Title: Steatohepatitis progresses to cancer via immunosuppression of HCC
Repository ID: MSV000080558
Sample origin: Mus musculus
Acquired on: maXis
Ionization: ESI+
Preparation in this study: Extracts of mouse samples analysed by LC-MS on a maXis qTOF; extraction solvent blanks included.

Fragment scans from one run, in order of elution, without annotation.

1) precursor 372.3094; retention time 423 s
85.027 <38>
98.032 <6>
151.043 <5>
166.022 <7>
268.233 <7>
278.280 <7>
313.234 <17>
319.174 <12>
337.290 <5>
349.031 <5>
356.285 <8>
357.281 <7>
362.221 <5>
372.314 <100>

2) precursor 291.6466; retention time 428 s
79.056 <57>
93.070 <57>
109.098 <60>
142.043 <79>
161.012 <67>
166.061 <95>
169.032 <86>
181.078 <93>
184.069 <100>
192.088 <67>
205.094 <76>
251.132 <64>
261.132 <62>
285.824 <76>

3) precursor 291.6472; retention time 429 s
86.097 <33>
112.989 <35>
135.029 <38>
145.066 <36>
154.940 <31>
184.073 <89>
198.970 <40>
224.106 <38>
239.061 <44>
240.099 <100>
241.103 <49>
255.091 <38>
288.072 <48>
290.135 <30>

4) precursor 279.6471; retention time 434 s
86.096 <35>
95.088 <26>
104.105 <30>
112.990 <32>
149.020 <37>
163.117 <27>
178.074 <34>
182.049 <29>
184.076 <100>
193.067 <27>
211.126 <29>
228.980 <49>
235.004 <30>
250.105 <30>

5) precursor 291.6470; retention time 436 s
79.056 <50>
91.053 <44>
96.087 <39>
118.919 <69>
139.035 <41>
154.949 <72>
162.945 <100>
181.031 <38>
184.072 <75>
186.138 <50>
210.975 <52>
215.058 <44>
222.024 <55>
240.094 <42>

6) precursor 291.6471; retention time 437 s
104.109 <100>
125.004 <62>
133.104 <46>
149.011 <56>
176.995 <44>
179.090 <46>
180.953 <74>
184.073 <100>
193.083 <44>
235.958 <42>
240.103 <42>
258.038 <40>
267.055 <48>
278.112 <40>

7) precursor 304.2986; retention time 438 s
113.010 <10>
121.093 <12>
125.016 <12>
177.132 <11>
183.022 <10>
204.136 <12>
212.230 <13>
229.210 <11>
234.987 <11>
254.284 <23>
259.086 <11>
284.307 <13>
302.303 <32>
304.301 <100>

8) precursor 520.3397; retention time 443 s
104.104 <22>
146.980 <51>
184.073 <100>
192.049 <10>
270.007 <9>
313.277 <22>
346.307 <9>
451.730 <12>
459.251 <38>
460.258 <18>
468.191 <9>
498.501 <14>
518.320 <86>
520.335 <95>

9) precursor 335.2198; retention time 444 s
191.007 <9>
202.104 <11>
238.113 <10>
244.056 <9>
263.233 <10>
283.107 <8>
291.202 <12>
298.057 <9>
311.334 <8>
322.082 <8>
328.235 <14>
333.207 <10>
333.326 <8>
335.220 <100>

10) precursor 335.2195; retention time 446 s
99.083 <15>
125.062 <12>
145.088 <13>
153.134 <13>
169.903 <13>
221.117 <9>
224.123 <12>
264.214 <10>
265.104 <10>
267.164 <9>
275.882 <8>
279.240 <8>
323.677 <9>
335.219 <100>

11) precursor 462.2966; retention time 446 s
105.067 <16>
118.085 <14>
127.039 <16>
136.047 <14>
137.042 <14>
146.904 <16>
220.123 <15>
250.954 <15>
265.207 <15>
290.286 <48>
319.177 <21>
343.197 <17>
444.276 <23>
462.293 <100>

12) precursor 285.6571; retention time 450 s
86.097 <25>
99.044 <41>
112.989 <25>
130.999 <32>
149.001 <34>
162.944 <26>
184.072 <92>
192.956 <44>
201.081 <36>
218.980 <27>
240.097 <40>
261.914 <31>
276.106 <32>
277.157 <100>

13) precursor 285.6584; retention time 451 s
102.082 <21>
104.105 <32>
113.155 <38>
124.997 <21>
149.011 <33>
158.044 <48>
182.959 <21>
184.072 <81>
210.970 <60>
217.953 <20>
228.978 <20>
263.159 <21>
276.746 <25>
277.155 <100>

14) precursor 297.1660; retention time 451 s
85.099 <94>
99.114 <49>
151.077 <51>
184.071 <75>
206.922 <71>
213.786 <60>
237.993 <56>
248.956 <59>
256.002 <63>
274.014 <100>
276.144 <69>
276.881 <49>
286.160 <49>
294.146 <79>

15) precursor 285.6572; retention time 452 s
85.104 <44>
86.095 <38>
149.083 <47>
154.941 <60>
158.038 <40>
161.092 <49>
161.964 <41>
162.946 <34>
167.044 <82>
184.072 <90>
210.970 <62>
277.118 <34>
277.149 <100>
277.281 <51>

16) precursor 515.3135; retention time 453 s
104.107 <44>
146.980 <19>
180.956 <6>
184.075 <5>
313.273 <27>
331.237 <4>
415.222 <4>
459.248 <89>
460.254 <24>
475.219 <4>
478.328 <13>
480.272 <4>
485.780 <11>
515.314 <100>

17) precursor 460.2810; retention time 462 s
172.951 <12>
176.992 <21>
242.057 <10>
265.088 <12>
266.282 <13>
286.141 <10>
366.434 <9>
399.225 <21>
408.199 <15>
417.239 <71>
420.271 <9>
425.337 <10>
426.333 <10>
460.275 <100>

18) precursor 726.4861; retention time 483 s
173.095 <67>
185.175 <11>
213.160 <17>
242.187 <10>
245.967 <12>
262.256 <12>
265.183 <10>
310.301 <9>
466.754 <12>
516.319 <10>
522.102 <11>
554.397 <11>
723.494 <14>
726.477 <100>

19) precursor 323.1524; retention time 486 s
113.963 <10>
154.943 <8>
204.135 <10>
239.198 <9>
257.152 <8>
275.157 <13>
277.153 <32>
278.149 <10>
278.973 <12>
295.158 <100>
296.163 <37>
313.178 <14>
320.703 <9>
321.249 <12>

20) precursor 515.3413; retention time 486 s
244.100 <4>
277.150 <16>
295.159 <100>
296.163 <10>
313.168 <6>
340.291 <5>
463.295 <4>
515.337 <22>

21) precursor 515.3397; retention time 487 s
208.968 <5>
244.098 <6>
277.148 <14>
295.109 <5>
295.156 <100>
296.168 <14>
313.169 <7>
340.292 <9>
515.344 <19>

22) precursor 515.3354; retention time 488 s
124.995 <8>
227.074 <7>
275.147 <6>
277.148 <16>
287.252 <8>
295.158 <100>
296.168 <18>
313.164 <7>
340.301 <13>
341.303 <11>
342.221 <7>
382.114 <9>
479.328 <6>
513.257 <9>

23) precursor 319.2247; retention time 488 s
149.134 <17>
151.110 <12>
169.088 <13>
202.056 <7>
231.087 <13>
253.076 <9>
256.264 <9>
287.020 <8>
295.159 <100>
297.099 <12>
308.685 <14>
313.171 <16>
317.211 <27>
319.222 <92>

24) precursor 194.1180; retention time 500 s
135.004 <4>
135.045 <41>
154.079 <7>
159.942 <12>
167.020 <10>
175.042 <5>
194.115 <100>

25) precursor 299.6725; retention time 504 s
121.946 <34>
136.931 <54>
147.091 <31>
154.943 <31>
199.170 <56>
235.222 <37>
261.127 <35>
277.114 <38>
281.830 <33>
284.881 <55>
288.159 <35>
291.176 <100>
292.125 <56>
294.927 <33>

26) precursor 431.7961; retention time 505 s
104.108 <7>
136.930 <6>
167.059 <6>
184.072 <25>
282.167 <11>
300.173 <6>
321.210 <8>
339.222 <13>
340.226 <8>
357.229 <23>
366.299 <13>
375.240 <6>
422.798 <6>
431.796 <100>

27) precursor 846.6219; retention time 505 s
104.107 <10>
487.280 <38>
488.281 <10>
546.353 <100>
547.356 <31>
548.359 <5>
807.994 <4>

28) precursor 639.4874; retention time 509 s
321.207 <24>
339.220 <69>
340.226 <19>
357.232 <77>
358.235 <17>
375.243 <21>
376.243 <4>
639.484 <100>

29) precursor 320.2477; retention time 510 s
106.064 <34>
111.115 <36>
205.013 <32>
231.008 <44>
237.092 <35>
247.249 <34>
262.988 <49>
263.180 <35>
265.218 <32>
283.269 <100>
291.166 <36>
295.225 <32>
303.185 <81>
318.393 <32>

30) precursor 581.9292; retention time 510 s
104.105 <10>
155.011 <12>
184.075 <23>
282.167 <11>
291.171 <23>
339.222 <28>
341.306 <14>
357.232 <25>
431.796 <100>
432.298 <41>
432.787 <12>
433.262 <10>
506.354 <10>
524.371 <30>

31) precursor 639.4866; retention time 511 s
247.064 <2>
253.808 <3>
321.209 <16>
336.120 <2>
339.221 <57>
340.222 <12>
357.230 <56>
357.677 <2>
358.237 <11>
375.244 <23>
376.251 <7>
450.770 <4>
486.742 <3>
639.488 <100>

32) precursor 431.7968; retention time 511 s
132.104 <15>
166.051 <15>
184.073 <19>
299.672 <16>
321.213 <11>
335.187 <11>
339.224 <35>
357.235 <24>
375.247 <14>
377.250 <12>
379.296 <11>
422.795 <12>
429.318 <52>
431.797 <100>

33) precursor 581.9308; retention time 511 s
184.073 <8>
291.170 <11>
299.672 <21>
341.301 <14>
357.233 <46>
359.251 <9>
431.798 <100>
432.295 <57>
432.796 <21>
506.364 <14>
524.378 <21>
565.264 <8>
565.315 <8>
579.312 <13>

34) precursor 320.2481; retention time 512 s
87.044 <83>
99.121 <61>
109.103 <64>
129.089 <81>
137.131 <69>
139.111 <67>
143.107 <75>
209.189 <81>
243.147 <67>
252.054 <72>
265.237 <75>
277.231 <100>
291.163 <72>
315.182 <61>

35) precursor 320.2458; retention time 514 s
112.081 <64>
125.005 <100>
143.110 <83>
155.054 <64>
161.132 <64>
163.146 <55>
168.142 <48>
205.061 <79>
230.062 <48>
272.238 <67>
283.266 <100>
289.174 <69>
299.178 <50>
318.298 <57>

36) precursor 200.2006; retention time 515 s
95.082 <9>
146.966 <7>
155.978 <9>
176.971 <6>
177.011 <12>
177.955 <8>
181.157 <8>
182.916 <8>
183.075 <5>
187.120 <8>
195.004 <7>
197.125 <10>
200.202 <100>

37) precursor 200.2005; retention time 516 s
91.054 <10>
93.974 <7>
114.944 <9>
114.972 <6>
181.057 <6>
181.166 <8>
182.028 <6>
191.034 <10>
200.203 <100>

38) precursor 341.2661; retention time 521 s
154.952 <7>
164.058 <9>
167.061 <6>
183.015 <6>
227.149 <6>
235.771 <7>
240.235 <9>
264.146 <7>
288.966 <6>
303.673 <9>
318.746 <10>
331.217 <7>
339.158 <7>
341.263 <100>

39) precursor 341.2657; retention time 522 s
164.083 <7>
184.186 <9>
198.942 <6>
217.200 <9>
257.989 <6>
265.245 <9>
266.259 <6>
299.115 <7>
300.051 <12>
318.730 <10>
321.216 <7>
333.252 <7>
339.221 <14>
341.267 <100>

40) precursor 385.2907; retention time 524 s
137.127 <6>
157.102 <6>
166.827 <5>
277.206 <5>
324.273 <6>
330.203 <8>
333.737 <5>
347.253 <5>
355.214 <9>
356.214 <6>
357.224 <5>
368.344 <6>
373.223 <18>
385.293 <100>

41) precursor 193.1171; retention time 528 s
79.047 <19>
81.068 <25>
107.045 <20>
135.045 <100>
149.009 <22>
150.018 <23>
165.028 <16>
174.074 <31>
177.114 <20>
183.026 <29>
189.977 <27>

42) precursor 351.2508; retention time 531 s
184.076 <18>
207.178 <10>
214.986 <11>
215.039 <16>
254.171 <16>
274.093 <13>
275.242 <12>
310.112 <12>
310.176 <9>
323.728 <15>
330.211 <9>
348.749 <21>
349.275 <21>
351.247 <100>

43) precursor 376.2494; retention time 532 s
80.948 <11>
182.124 <11>
190.003 <14>
264.099 <10>
294.969 <9>
295.115 <13>
319.188 <12>
331.762 <10>
339.164 <9>
340.916 <10>
341.102 <10>
355.212 <17>
373.223 <9>
376.248 <100>

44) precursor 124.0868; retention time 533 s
122.953 <9>
123.054 <11>
123.093 <24>
123.118 <3>
123.903 <4>
123.990 <8>
124.039 <68>
124.085 <100>

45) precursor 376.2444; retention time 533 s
130.998 <11>
201.120 <8>
217.114 <8>
248.158 <6>
264.113 <7>
286.265 <6>
291.157 <7>
309.092 <7>
312.926 <9>
351.032 <7>
355.211 <6>
362.690 <9>
374.237 <14>
376.247 <100>

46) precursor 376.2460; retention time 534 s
112.994 <10>
133.090 <8>
195.125 <9>
229.092 <10>
262.933 <7>
270.071 <11>
287.136 <9>
309.165 <16>
311.189 <12>
334.183 <7>
335.164 <8>
341.215 <10>
355.213 <10>
376.248 <100>

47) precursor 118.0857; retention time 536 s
118.085 <100>

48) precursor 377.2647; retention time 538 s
212.079 <8>
249.154 <9>
252.162 <13>
329.020 <9>
335.193 <8>
337.117 <9>
338.199 <9>
351.658 <8>
363.717 <10>
374.764 <10>
375.255 <16>
375.286 <12>
375.764 <23>
377.262 <100>

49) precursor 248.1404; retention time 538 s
117.026 <28>
124.090 <14>
126.031 <42>
131.002 <28>
161.081 <14>
187.012 <12>
190.099 <14>
201.952 <13>
206.109 <16>
212.142 <14>
221.152 <42>
228.139 <10>
245.223 <10>
248.139 <100>

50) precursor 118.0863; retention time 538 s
98.019 <15>
118.085 <100>

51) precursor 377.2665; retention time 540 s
105.073 <2>
130.999 <4>
135.122 <3>
149.009 <4>
224.049 <2>
287.238 <3>
335.171 <2>
337.203 <7>
338.198 <2>
356.212 <3>
374.759 <27>
375.262 <9>
375.758 <3>
377.265 <100>

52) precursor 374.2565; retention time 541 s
112.027 <4>
121.032 <4>
121.103 <7>
131.001 <14>
137.135 <4>
149.013 <5>
167.023 <13>
243.142 <4>
263.240 <6>
337.201 <27>
338.218 <7>
355.215 <6>
356.214 <3>
374.259 <100>

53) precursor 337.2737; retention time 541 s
95.087 <8>
105.068 <7>
109.067 <12>
109.100 <12>
111.078 <8>
128.019 <11>
138.136 <7>
144.981 <8>
161.013 <8>
241.199 <12>
245.216 <7>
286.095 <8>
335.303 <8>
337.270 <100>

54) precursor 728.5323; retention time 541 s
136.073 <9>
206.130 <9>
319.191 <11>
337.196 <13>
373.225 <10>
374.258 <100>
374.760 <30>
377.264 <56>
378.264 <8>
551.392 <31>
551.902 <33>
552.898 <9>
683.702 <7>
726.776 <7>

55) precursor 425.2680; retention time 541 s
85.027 <4>
121.100 <4>
126.033 <5>
149.014 <4>
190.040 <4>
229.005 <5>
248.140 <25>
337.199 <9>
355.040 <4>
374.258 <23>
374.759 <11>
393.211 <4>
423.235 <5>
425.266 <100>

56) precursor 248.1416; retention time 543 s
109.099 <19>
117.024 <42>
117.111 <15>
124.086 <21>
126.031 <100>
131.005 <15>
135.115 <15>
149.011 <18>
164.982 <22>
207.111 <18>
215.147 <20>
221.151 <26>
239.234 <17>
248.142 <92>

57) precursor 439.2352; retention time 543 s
121.106 <14>
134.996 <9>
183.056 <14>
227.080 <9>
254.116 <10>
297.196 <10>
319.188 <19>
337.203 <100>
338.209 <15>
339.213 <12>
374.261 <10>
374.746 <9>
393.231 <40>
397.249 <13>

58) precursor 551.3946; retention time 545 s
149.012 <7>
197.120 <7>
206.126 <15>
263.237 <5>
319.201 <5>
337.204 <21>
338.209 <4>
355.215 <5>
374.259 <100>
374.761 <30>
375.264 <14>
551.399 <10>

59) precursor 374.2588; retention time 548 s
95.084 <5>
131.001 <11>
149.013 <15>
167.022 <9>
197.120 <8>
206.125 <8>
243.140 <3>
263.238 <5>
319.194 <9>
337.204 <42>
337.270 <3>
338.206 <6>
355.220 <6>
374.259 <100>

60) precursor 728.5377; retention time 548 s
131.002 <4>
197.119 <4>
243.143 <7>
319.193 <6>
337.206 <20>
374.258 <100>
374.760 <46>
375.262 <15>
377.265 <26>
378.268 <5>
551.395 <67>
551.898 <42>
552.399 <12>
